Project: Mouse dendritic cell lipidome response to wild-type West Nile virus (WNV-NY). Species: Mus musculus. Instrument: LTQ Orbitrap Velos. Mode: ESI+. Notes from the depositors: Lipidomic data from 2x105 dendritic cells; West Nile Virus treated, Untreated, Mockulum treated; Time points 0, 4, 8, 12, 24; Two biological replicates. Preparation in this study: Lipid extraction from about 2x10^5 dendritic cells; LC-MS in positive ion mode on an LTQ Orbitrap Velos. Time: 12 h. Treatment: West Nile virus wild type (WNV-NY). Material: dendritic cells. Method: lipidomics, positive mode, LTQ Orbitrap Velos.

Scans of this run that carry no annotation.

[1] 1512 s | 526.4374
strong (>30%): 327.228 509.430
medium (5-30%): 339.297 507.554 340.295 470.162
weak (<5%): 471.187

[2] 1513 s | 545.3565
strong (>30%): 527.092 528.484
medium (5-30%): 266.251 254.250 283.276 486.277 489.217 104.108 150.120 541.963 291.718 306.815 137.955 323.232 506.179 445.946 342.016 282.927 278.349

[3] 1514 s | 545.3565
strong (>30%): 527.243 528.378
medium (5-30%): 489.157 510.523 292.259 283.318 482.405 486.321 266.157 503.158 499.322 500.376
weak (<5%): 487.401 254.235 473.323 537.344 460.099 455.345 387.414 444.796

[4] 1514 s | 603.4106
strong (>30%): 283.266 385.161 133.087 284.269 384.157
medium (5-30%): 177.114 219.174 95.087 236.835 556.524 248.740 331.010 432.037 583.250 185.124 372.883 596.191 102.078 185.198 348.199 116.086 210.086 157.988

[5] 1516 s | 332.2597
strong (>30%): 302.249
weak (<5%): 240.271

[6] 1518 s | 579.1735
strong (>30%): 523.125 390.978 549.181 467.056
medium (5-30%): 279.013 335.182 327.066 373.057 561.441 309.053 465.215
weak (<5%): 433.144 493.145 524.034 311.038

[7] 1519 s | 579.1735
strong (>30%): 523.095 390.969 549.174 467.113
medium (5-30%): 335.160 279.030 326.999 308.944 372.930 433.226 465.207
weak (<5%): 561.591 493.200 524.023 310.977 223.047

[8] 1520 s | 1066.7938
strong (>30%): 1002.802 465.292 347.293 289.198 463.495
medium (5-30%): 407.300 231.130 1057.297 271.191 405.313 985.829 291.181 521.463 1034.870 605.958 932.469 446.656 349.140 425.282 898.097 628.125 293.063 1036.173 753.547 369.355 329.289 774.236 1010.762

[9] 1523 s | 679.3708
strong (>30%): 661.442 662.751 623.282 291.315 382.315 633.798 647.275 616.509
medium (5-30%): 384.210 564.816 224.101 593.366 538.570 536.304 489.363 184.095 378.148 164.061 320.392 620.442 599.704 250.201 194.134 473.221 594.340 598.357 423.120 398.410

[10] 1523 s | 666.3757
strong (>30%): 621.317 509.191
medium (5-30%): 565.254 335.181 279.117 271.209 453.127
weak (<5%): 433.158 215.145 223.054

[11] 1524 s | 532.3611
strong (>30%): 375.176
medium (5-30%): 431.239 319.113
weak (<5%): 353.191 165.033 487.302

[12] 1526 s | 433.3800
strong (>30%): 416.334 377.053 171.100 398.329
medium (5-30%): 320.951 154.063 279.066 415.331 399.325 244.966 378.094 335.187 223.010 381.313
weak (<5%): 416.957 215.068 280.155 290.224 271.252 304.302

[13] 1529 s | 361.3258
strong (>30%): 343.234 345.373
medium (5-30%): 344.210 268.329 305.202 315.264 297.217 333.318 119.084 325.307 165.120 179.112 159.160 316.278 249.194 233.201 329.226 257.223 163.198 191.239
weak (<5%): 215.120 235.174 116.971 291.319 151.132 147.029 263.238 319.240

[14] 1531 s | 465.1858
strong (>30%): 259.019 409.157
medium (5-30%): 213.068
weak (<5%): 447.349

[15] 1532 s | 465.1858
strong (>30%): 258.967 409.132
medium (5-30%): 213.033
weak (<5%): 447.295

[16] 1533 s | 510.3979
strong (>30%): 454.152 492.361 493.462
medium (5-30%): 453.053 455.108 184.063 465.338 283.162 224.022 280.164 223.051 279.178 255.304
weak (<5%): 324.284 298.279 398.178 397.160 491.374 437.365

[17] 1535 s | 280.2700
strong (>30%): 280.267 263.240 245.229
medium (5-30%): 95.087 109.102 123.118 165.166 114.093 128.108 135.118 149.134 97.102 151.150 142.124 179.181 163.150
weak (<5%): 137.134 175.150 121.103 161.134 147.118 133.103 156.140 170.156 184.171 100.077 221.229 189.166

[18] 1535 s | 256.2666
strong (>30%): 201.217 256.270 238.192 202.172 239.131
medium (5-30%): 172.118 220.217 184.197 183.215 102.113 200.129 163.157 109.058 165.098 224.103 130.117 196.135 229.061 111.055 221.247 139.999 203.053 116.041 143.115 210.073 166.159 55.064
weak (<5%): 127.057

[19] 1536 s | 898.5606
strong (>30%): 261.224 509.188 95.087 109.102 453.127 243.214 279.118 121.103 223.055 149.134 135.119 163.150
medium (5-30%): 93.071 123.118 107.086 147.118 271.208 898.548 173.134 369.185 137.134 177.166 161.134 145.102 335.183 159.118 621.319 114.092

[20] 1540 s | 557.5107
strong (>30%): 540.555 278.283
medium (5-30%): 522.497 523.494 501.429 539.467 280.267 261.328 416.418
weak (<5%): 284.320 549.036 505.561 414.388 500.785 541.373 494.528 546.629 473.342 243.271 187.120 351.335 442.389 444.484 413.381 135.113 483.277 405.041 446.430

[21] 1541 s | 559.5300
strong (>30%): 280.245
medium (5-30%): 503.218 263.214 542.512 245.242 418.395 541.415
weak (<5%): 501.309 524.575 284.285

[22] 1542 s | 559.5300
strong (>30%): 280.249
medium (5-30%): 503.205 263.206 245.215 542.584
weak (<5%): 418.314 283.343

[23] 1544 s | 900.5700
strong (>30%): 623.373 622.420 621.406
medium (5-30%): 511.180 567.306 509.360 883.841
weak (<5%): 565.247 844.680 369.292 882.754 843.511 279.319 510.276 337.146 724.280 566.277 335.205 786.620 867.718 245.200 732.012 700.530

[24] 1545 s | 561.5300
strong (>30%): 281.260 282.268 280.221
medium (5-30%): 543.464 264.332 544.608 263.257 265.298 245.204 526.593 505.240
weak (<5%): 247.250 553.046 525.428 189.228

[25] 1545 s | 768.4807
strong (>30%): 627.614 488.360 489.334 696.415 487.353
medium (5-30%): 639.361 433.339 432.334 495.594 431.367 376.264 375.200 583.406 490.168 551.603 523.559 628.542
weak (<5%): 377.184 640.422 491.345 722.568 750.563 669.000 751.536 510.185 758.938 712.584 711.741

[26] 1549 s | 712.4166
strong (>30%): 433.152 695.395 280.233
medium (5-30%): 694.392 263.220
weak (<5%): 245.204 572.609 432.328 696.252 681.927 593.532 434.166 654.396

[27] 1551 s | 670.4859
strong (>30%): 280.223
medium (5-30%): 263.220 391.265 245.202
weak (<5%): 653.585

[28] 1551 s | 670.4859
strong (>30%): 280.221
medium (5-30%): 263.203 391.204 245.177
weak (<5%): 653.497

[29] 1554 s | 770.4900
strong (>30%): 629.597
medium (5-30%): 338.112 752.500 630.440 491.378 753.327 714.491 456.147 183.987 682.279 631.065 283.250 710.431 761.815 584.994 489.398 311.201 639.421 628.742 711.521 758.879
weak (<5%): 434.094 644.643 490.363 726.625 564.301 656.637 552.612

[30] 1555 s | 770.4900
strong (>30%): 629.608 338.063
medium (5-30%): 714.477 630.627 752.553 491.356 490.275 628.505 753.377 283.273 580.392 451.830 627.453 576.304 641.334 184.075 711.347 489.350 462.219 734.431 370.322
weak (<5%): 713.841 575.485 710.268 726.526 631.345 522.497 601.760

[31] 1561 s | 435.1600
strong (>30%): 378.086 379.086 280.088 322.009
medium (5-30%): 377.088 321.027 244.986 323.015 279.089 216.101 281.113 224.021 245.931 223.015 215.132
weak (<5%): 246.918 225.007 217.095 227.007 159.054

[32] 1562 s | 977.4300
strong (>30%): 959.589 698.332 438.297 960.669 624.128 263.066 622.311 902.617 667.298 949.357 642.285
medium (5-30%): 921.308 771.313 935.711 647.435 916.867 526.369 874.372 859.526 722.569 772.267 875.363 876.219 633.342 938.316 545.303 583.264 619.504

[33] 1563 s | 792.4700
strong (>30%): 651.587 303.212 302.230 512.222 513.208 304.209
medium (5-30%): 521.555 511.289 456.187 612.709 774.695 549.652 775.600
weak (<5%): 283.312 343.055 455.176 184.092 652.410 457.232 547.657 757.582 344.282 783.669 284.308 535.484 653.151 495.835 636.571

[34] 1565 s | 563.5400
strong (>30%): 545.425 451.062 527.318 283.318 282.196 546.519 433.270 281.268 491.364 531.363 507.102
medium (5-30%): 503.390 387.175 554.811 423.809 307.268 528.512 489.706 313.328 397.019 548.471 519.232 434.292 247.240 475.004 535.724 529.529 265.240

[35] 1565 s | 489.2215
strong (>30%): 489.222 377.096 433.159 321.032
medium (5-30%): 147.022
weak (<5%): 117.012 165.033

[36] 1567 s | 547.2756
strong (>30%): 529.491 491.080 407.427 530.427
medium (5-30%): 508.815 518.875 528.507 515.243 487.318 433.057 473.431 383.250 538.475 503.661 285.098 268.025 235.194 418.756 280.319 474.210 389.147 375.336 423.248 409.270 372.202 510.401 311.268 341.144

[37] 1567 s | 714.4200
strong (>30%): 434.202 280.262 281.283 435.175 433.202 282.230
medium (5-30%): 697.440 263.259 378.148 696.505 246.268 377.194 265.150 658.524 379.137 283.315 245.183 706.033
weak (<5%): 640.327 659.211 247.235 498.010 616.456 492.689 575.499 574.416 189.123 436.052

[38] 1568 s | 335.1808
strong (>30%): 335.180
medium (5-30%): 243.177 271.208 279.117 295.149
weak (<5%): 223.054 215.146 283.149 159.082 213.167 281.132 193.043 269.193 231.176 205.044 109.102 277.139 197.135 95.086 265.139

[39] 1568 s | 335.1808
strong (>30%): 279.096 243.167 271.210
medium (5-30%): 223.046 317.343 277.176 281.149 215.138 213.194
weak (<5%): 205.095 305.234 280.072 269.274 249.127 299.236 231.109 289.338

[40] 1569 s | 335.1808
strong (>30%): 279.107 243.160 271.260
medium (5-30%): 223.020 213.170 317.306 277.096 215.207 281.172 205.135
weak (<5%): 305.172 159.037 283.079 231.105 280.074 197.107

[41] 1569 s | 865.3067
strong (>30%): 433.188 377.083
medium (5-30%): 847.399 848.511 320.989
weak (<5%): 311.357 838.291 625.181

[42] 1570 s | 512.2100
strong (>30%): 456.144 512.207 455.140

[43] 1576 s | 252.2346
strong (>30%): 243.156 235.090 234.261 217.216 168.134
medium (5-30%): 210.892 182.199 237.275 196.142 82.010 223.250 194.089

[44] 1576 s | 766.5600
strong (>30%): 375.176 431.239
medium (5-30%): 487.301 625.525 184.076
weak (<5%): 766.552 319.114

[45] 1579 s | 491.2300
strong (>30%): 491.228
medium (5-30%): 435.164 379.101
weak (<5%): 434.164 378.098 185.235 227.958 191.105 188.214 103.114

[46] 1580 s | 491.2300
strong (>30%): 435.142 379.085 434.188
medium (5-30%): 378.097 377.091 433.298
weak (<5%): 436.054 473.377

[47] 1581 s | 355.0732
strong (>30%): 266.980
medium (5-30%): 337.333 283.268 282.327 285.068 319.291 265.205 336.419
weak (<5%): 339.150 338.257 320.336 281.270 269.082 263.290 301.303

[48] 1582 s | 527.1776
strong (>30%): 471.095
medium (5-30%): 470.126 509.381 510.372 508.356
weak (<5%): 469.078 454.345

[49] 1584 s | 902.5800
strong (>30%): 603.561 885.799
medium (5-30%): 847.106 884.663 611.857 867.648 855.339 604.557 670.014 550.156 621.344 622.184 687.503 845.925 752.434 866.231 858.880 696.148 886.528 706.683 421.124 684.392 521.521 625.277 486.500 871.441 602.697 648.767

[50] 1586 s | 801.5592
strong (>30%): 219.114
medium (5-30%): 784.485 728.429 783.685 203.086
weak (<5%): 560.296 219.922 504.091

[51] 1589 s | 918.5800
strong (>30%): 638.368 639.399
medium (5-30%): 637.411 901.494 211.016
weak (<5%): 735.252 311.361 858.716 768.915 608.500 874.543 280.268 765.764 397.193 582.550 640.044 897.284 782.637 700.383 618.623
